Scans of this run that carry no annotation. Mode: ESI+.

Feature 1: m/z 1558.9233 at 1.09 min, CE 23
# ProductMz | INTENSITY %
153.5644 | 88
260.3298 | 89
261.4563 | 86
494.8769 | 84
525.9647 | 77
819.4592 | 100
863.9438 | 92
1267.9174 | 91

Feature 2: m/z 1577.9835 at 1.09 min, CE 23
# ProductMz | INTENSITY %
197.9386 | 85
273.3264 | 93
584.9655 | 93
1046.8882 | 100
1454.8451 | 92

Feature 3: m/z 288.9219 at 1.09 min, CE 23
# ProductMz | INTENSITY %
63.4753 | 28
67.8683 | 28
78.5860 | 29
78.7653 | 29
90.9768 | 84
92.4905 | 28
96.2361 | 36
99.5947 | 31
107.7537 | 26
172.6154 | 27
220.9351 | 100

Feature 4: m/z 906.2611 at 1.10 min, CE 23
# ProductMz | INTENSITY %
225.0426 | 49
266.0543 | 43
354.6965 | 37
355.0709 | 100
359.0294 | 44
366.8078 | 37
429.0879 | 85
456.6593 | 43
475.3879 | 39
597.1269 | 36

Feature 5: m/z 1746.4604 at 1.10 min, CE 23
# ProductMz | INTENSITY %
227.9146 | 80
263.1253 | 100
331.2126 | 84
518.6185 | 94
555.5824 | 81
676.9766 | 79
751.1754 | 90
783.4506 | 94
946.8427 | 99

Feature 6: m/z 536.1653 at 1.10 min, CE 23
# ProductMz | INTENSITY %
119.8933 | 48
126.1549 | 45
281.0523 | 73
299.0614 | 100
313.8180 | 41
415.0352 | 100
442.5168 | 44
491.8840 | 47
516.3088 | 52
533.0466 | 47

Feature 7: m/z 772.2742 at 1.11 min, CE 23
# ProductMz | INTENSITY %
107.9669 | 86
120.0226 | 100
133.1123 | 85
206.9655 | 79
232.7497 | 84
249.9614 | 86
455.4055 | 90
486.7117 | 93
568.1512 | 86
757.9536 | 91

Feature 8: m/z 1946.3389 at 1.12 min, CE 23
# ProductMz | INTENSITY %
150.3130 | 57
151.1958 | 50
167.4655 | 50
174.9517 | 53
202.0890 | 100
261.0353 | 56
266.8778 | 62
271.0313 | 55
274.8919 | 58
524.3055 | 65
1071.1311 | 63
1146.9231 | 57
1177.1936 | 51
1302.4626 | 54
1750.5885 | 73

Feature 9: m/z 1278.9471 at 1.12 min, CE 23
# ProductMz | INTENSITY %
198.8806 | 85
232.0400 | 94
303.8177 | 85
488.3751 | 100
682.9598 | 92
688.4115 | 87
758.7729 | 87
1014.2524 | 78

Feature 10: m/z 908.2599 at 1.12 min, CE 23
# ProductMz | INTENSITY %
100.0572 | 82
139.0637 | 100
242.9450 | 75
339.3849 | 100
873.4563 | 83

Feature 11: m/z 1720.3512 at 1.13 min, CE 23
# ProductMz | INTENSITY %
202.0890 | 100
217.0929 | 54
223.6503 | 43
245.9327 | 44
254.8615 | 53
269.3701 | 60
329.2250 | 47
346.4750 | 49
438.4524 | 52
762.9073 | 55
856.0583 | 68
1241.5018 | 63
1429.6926 | 54
1501.9375 | 60
1524.7164 | 63

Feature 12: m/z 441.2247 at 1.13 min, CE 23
# ProductMz | INTENSITY %
63.9176 | 4
72.1062 | 4
102.9077 | 4
162.0554 | 4
441.2243 | 100

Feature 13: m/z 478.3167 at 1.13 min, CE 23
# ProductMz | INTENSITY %
88.9782 | 45
202.0891 | 100
284.1902 | 56
296.2104 | 54
359.9587 | 58
460.7551 | 48

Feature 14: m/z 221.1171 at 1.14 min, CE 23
# ProductMz | INTENSITY %
61.0681 | 5
67.8812 | 5
68.0898 | 5
90.9767 | 26
124.9908 | 6
221.1172 | 100

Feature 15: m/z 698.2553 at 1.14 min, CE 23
# ProductMz | INTENSITY %
137.9421 | 40
190.1938 | 41
210.9932 | 43
218.9117 | 42
221.0845 | 54
239.0948 | 70
295.1026 | 100
317.2914 | 40
359.6616 | 44
369.1220 | 58
458.1101 | 50
532.1429 | 42
640.4070 | 46

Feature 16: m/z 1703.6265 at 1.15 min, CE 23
# ProductMz | INTENSITY %
175.6349 | 62
180.5527 | 64
197.0392 | 52
202.0889 | 100
224.5866 | 54
322.7275 | 51
425.7732 | 56
468.3584 | 56
582.9633 | 54
1171.6055 | 55
1369.4913 | 71

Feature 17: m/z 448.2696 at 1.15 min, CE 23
# ProductMz | INTENSITY %
51.6943 | 88
120.5016 | 71
138.5901 | 77
152.2052 | 71
198.3006 | 77
271.8294 | 84
380.9728 | 100

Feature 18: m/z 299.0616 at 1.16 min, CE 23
# ProductMz | INTENSITY %
70.9641 | 54
91.8698 | 61
93.0228 | 51
102.9807 | 62
158.9268 | 54
202.0657 | 100
222.1756 | 54
299.0631 | 81

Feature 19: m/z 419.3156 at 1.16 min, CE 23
# ProductMz | INTENSITY %
55.0053 | 100
68.1053 | 93
69.2360 | 95
88.7913 | 94
95.0510 | 83
117.9390 | 99

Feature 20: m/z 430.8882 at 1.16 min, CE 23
# ProductMz | INTENSITY %
68.9241 | 31
72.0606 | 33
109.9226 | 33
202.0659 | 50
272.8518 | 34
361.0253 | 100

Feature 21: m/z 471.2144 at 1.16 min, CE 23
# ProductMz | INTENSITY %
128.0415 | 26
183.1241 | 22
382.7205 | 27
471.2138 | 100

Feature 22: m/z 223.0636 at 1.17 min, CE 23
# ProductMz | INTENSITY %
87.0772 | 14
202.0658 | 22
202.1492 | 13
223.0638 | 100

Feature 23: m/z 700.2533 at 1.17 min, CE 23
# ProductMz | INTENSITY %
163.8612 | 86
290.0933 | 100
408.1972 | 82
425.7881 | 84
431.7205 | 81
567.2254 | 86
669.0092 | 92

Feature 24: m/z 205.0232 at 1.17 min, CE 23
# ProductMz | INTENSITY %
88.9781 | 12
205.0230 | 100

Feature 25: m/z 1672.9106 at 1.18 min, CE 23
# ProductMz | INTENSITY %
158.2821 | 81
181.3586 | 75
188.6042 | 66
191.5053 | 78
276.2226 | 81
630.5798 | 86
919.3681 | 100
1017.7522 | 84
1025.1803 | 91
1025.3557 | 80
1034.3567 | 82

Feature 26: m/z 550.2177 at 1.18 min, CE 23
# ProductMz | INTENSITY %
94.0736 | 100
115.9898 | 89
129.9483 | 80
226.2299 | 96
402.9127 | 86

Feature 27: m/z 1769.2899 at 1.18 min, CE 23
# ProductMz | INTENSITY %
202.0890 | 100
205.5581 | 61
214.9437 | 57
260.5675 | 53
533.0167 | 53
644.9619 | 53
1009.9656 | 61

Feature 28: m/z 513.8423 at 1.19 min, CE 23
# ProductMz | INTENSITY %
85.9680 | 52
177.7867 | 50
183.9872 | 51
202.0890 | 100
318.3387 | 53

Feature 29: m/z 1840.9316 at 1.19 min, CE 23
# ProductMz | INTENSITY %
161.9452 | 81
167.3885 | 88
180.5980 | 82
213.7523 | 82
233.4037 | 79
259.1437 | 86
430.7195 | 91
501.8622 | 100
556.6393 | 82
902.2267 | 92
1106.9178 | 92

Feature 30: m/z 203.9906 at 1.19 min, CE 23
# ProductMz | INTENSITY %
46.9959 | 16
117.0870 | 15
118.0977 | 15
186.2199 | 16
203.9908 | 100

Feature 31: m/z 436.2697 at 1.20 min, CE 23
# ProductMz | INTENSITY %
111.0244 | 89
121.8700 | 100
133.8298 | 88
194.8577 | 90

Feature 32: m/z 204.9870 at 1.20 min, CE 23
# ProductMz | INTENSITY %
46.0597 | 11
62.0133 | 11
88.9782 | 31
158.0106 | 11
164.8221 | 11
203.0856 | 52
204.9869 | 100

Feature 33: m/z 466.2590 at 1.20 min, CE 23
# ProductMz | INTENSITY %
75.0238 | 85
116.0739 | 88
119.9318 | 79
173.7946 | 83
255.8555 | 94
298.7917 | 85
341.4099 | 77
360.2108 | 96
382.2362 | 100
393.1675 | 87

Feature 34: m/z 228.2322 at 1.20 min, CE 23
# ProductMz | INTENSITY %
150.0296 | 17
191.8728 | 16
202.0658 | 37
228.2318 | 100

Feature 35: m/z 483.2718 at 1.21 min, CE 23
# ProductMz | INTENSITY %
74.4648 | 93
85.6373 | 81
96.5471 | 86
112.4961 | 93
122.7598 | 100
189.7167 | 84
198.5175 | 91
451.5440 | 89

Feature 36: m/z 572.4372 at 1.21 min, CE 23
# ProductMz | INTENSITY %
60.8831 | 84
65.2933 | 77
74.0294 | 90
96.7990 | 83
105.4631 | 90
110.7328 | 98
287.7754 | 88
555.4083 | 100

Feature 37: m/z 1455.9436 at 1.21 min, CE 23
# ProductMz | INTENSITY %
348.9877 | 89
357.4059 | 100
440.3790 | 81
540.1478 | 81
557.7654 | 89

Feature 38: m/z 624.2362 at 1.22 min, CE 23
# ProductMz | INTENSITY %
69.7109 | 100
86.6707 | 87
89.9111 | 84
109.2977 | 77
144.1669 | 79
147.4075 | 88
178.2675 | 82
181.7427 | 78
378.2400 | 88

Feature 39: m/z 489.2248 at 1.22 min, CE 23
# ProductMz | INTENSITY %
72.0634 | 7
110.0571 | 8
130.9493 | 7
457.4144 | 6
489.2245 | 100

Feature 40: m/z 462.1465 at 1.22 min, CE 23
# ProductMz | INTENSITY %
52.0417 | 89
67.0082 | 83
209.1860 | 98
216.1655 | 91
411.1441 | 86
424.6829 | 89
439.4856 | 100

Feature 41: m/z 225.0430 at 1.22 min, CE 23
# ProductMz | INTENSITY %
57.2309 | 37
70.7036 | 40
72.3752 | 35
87.4791 | 41
92.5249 | 36
142.4897 | 35
177.7270 | 33
225.0432 | 100

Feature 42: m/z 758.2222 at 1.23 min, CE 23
# ProductMz | INTENSITY %
149.0450 | 8
167.0557 | 7
202.0889 | 9
221.0850 | 15
225.0432 | 11
239.0955 | 28
281.0504 | 32
295.1037 | 11
299.0618 | 100
341.0193 | 5
355.0694 | 34
359.0284 | 42
415.0367 | 34
429.0888 | 68
503.1065 | 50
671.2264 | 5
758.2187 | 7

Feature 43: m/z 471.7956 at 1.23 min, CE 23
# ProductMz | INTENSITY %
68.0864 | 84
90.9755 | 89
376.3366 | 100
412.3457 | 100

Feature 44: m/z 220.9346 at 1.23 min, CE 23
# ProductMz | INTENSITY %
64.9743 | 22
72.0807 | 24
80.0716 | 25
90.9765 | 100

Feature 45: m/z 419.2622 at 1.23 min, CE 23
# ProductMz | INTENSITY %
121.8611 | 100
159.8086 | 84
250.9737 | 80
273.0411 | 92
337.7801 | 85

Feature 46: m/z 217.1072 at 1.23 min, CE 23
# ProductMz | INTENSITY %
73.8953 | 21
155.0704 | 55
217.1069 | 100

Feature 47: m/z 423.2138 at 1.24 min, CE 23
# ProductMz | INTENSITY %
84.1156 | 6
85.0053 | 6
89.0600 | 7
202.0891 | 13
227.9137 | 8
423.2142 | 100

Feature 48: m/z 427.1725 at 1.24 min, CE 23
# ProductMz | INTENSITY %
64.9361 | 20
160.0806 | 16
177.0065 | 18
206.1061 | 21
427.1744 | 100

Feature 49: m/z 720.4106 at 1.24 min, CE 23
# ProductMz | INTENSITY %
145.8092 | 58
169.1424 | 65
623.6968 | 100
650.5834 | 63

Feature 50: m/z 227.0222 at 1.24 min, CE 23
# ProductMz | INTENSITY %
79.0822 | 42
106.8951 | 51
115.8816 | 48
202.0657 | 100

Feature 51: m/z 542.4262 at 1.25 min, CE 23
# ProductMz | INTENSITY %
58.9391 | 49
176.1980 | 54
190.8024 | 55
202.0657 | 100
222.9067 | 49
328.7560 | 53
376.1337 | 57
378.9320 | 67
384.3701 | 52
385.0782 | 56
396.9801 | 62
426.4004 | 54
436.5313 | 55
442.1697 | 60

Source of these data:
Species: Homo sapiens
MS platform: Thermo Orbitrap Exploris 240
Strain: HFF-hTERT fibroblasts
Time: 48 hours post infection
Treatment: mock infection
Material: cultured fibroblast cells
This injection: chromatography: Reversed phase; Phenomenex Kinetex C18 (100 x 2.1mm,2.6um); infection status: Uninfected
Data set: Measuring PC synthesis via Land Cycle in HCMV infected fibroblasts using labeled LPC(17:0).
